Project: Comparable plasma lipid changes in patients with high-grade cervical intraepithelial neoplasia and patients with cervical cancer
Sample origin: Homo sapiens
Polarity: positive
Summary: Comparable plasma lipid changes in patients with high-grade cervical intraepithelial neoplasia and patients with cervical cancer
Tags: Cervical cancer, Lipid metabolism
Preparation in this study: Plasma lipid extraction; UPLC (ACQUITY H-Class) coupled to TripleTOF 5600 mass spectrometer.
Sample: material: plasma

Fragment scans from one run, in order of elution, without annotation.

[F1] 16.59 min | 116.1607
72.084=7 74.100=100

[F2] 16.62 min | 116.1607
72.082=5 73.875=2 74.098=100

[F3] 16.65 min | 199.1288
69.071=16 98.974=21 111.119=29 157.968=21 158.012=75 199.129=100

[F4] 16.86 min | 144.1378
59.054=5 59.065=10 60.048=21 74.097=10 102.091=31 144.137=100 144.140=74

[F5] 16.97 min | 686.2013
279.153=9 686.194=100 686.201=91

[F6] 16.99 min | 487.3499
429.265=100 429.277=78 429.283=69 429.289=41 487.347=96 487.354=50

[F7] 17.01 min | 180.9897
122.971=50 122.977=74 122.982=100 139.991=38 139.996=100 140.003=74 150.985=38 163.993=50
180.989=87

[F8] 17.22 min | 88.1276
88.110=13 88.111=48 88.113=95 88.114=100 88.115=47

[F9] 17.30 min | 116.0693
72.085=6 74.098=100

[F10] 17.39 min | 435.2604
179.025=9 377.201=9 435.257=35 435.266=100

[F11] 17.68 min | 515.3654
329.215=21 457.280=16 457.292=58 457.301=100 457.310=63

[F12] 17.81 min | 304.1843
111.113=28 111.121=28 113.061=45 199.162=33 199.168=100 199.172=50 287.146=22 287.217=22

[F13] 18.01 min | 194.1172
58.065=3 59.061=3 101.064=3 107.061=3 123.093=3 124.051=3 135.040=14 149.106=3
152.054=3 152.075=3 152.125=3 158.104=3 166.955=3 194.115=100 194.119=82

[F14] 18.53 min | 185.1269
58.068=39 84.083=61 84.088=61 125.022=39 126.094=61 144.052=39 185.129=100

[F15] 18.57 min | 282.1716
197.145=30 223.100=20 223.115=20 229.193=20 240.134=30 240.986=20 282.171=100

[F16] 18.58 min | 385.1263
59.061=85 385.124=69 385.130=100

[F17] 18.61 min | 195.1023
82.018=14 89.061=28 120.054=14 125.078=14 133.084=100 177.094=28 177.111=44

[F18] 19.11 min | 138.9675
56.967=16 69.017=16 95.089=16 97.064=16 97.075=100 97.078=51 97.987=33 97.990=51
97.997=33 98.001=33 109.032=16 138.968=33

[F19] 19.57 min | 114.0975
53.047=50 55.068=50 67.061=50 68.052=50 69.070=50 70.042=50 72.058=50 79.056=50
85.942=50 96.078=100

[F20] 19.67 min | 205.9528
146.915=55 146.919=66 149.020=55 150.019=28 150.028=100 150.031=39 205.950=55 205.954=50

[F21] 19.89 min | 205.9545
57.076=7 146.915=37 146.919=41 146.924=37 149.017=14 149.024=48 149.033=10 150.023=100
150.029=69 205.956=31
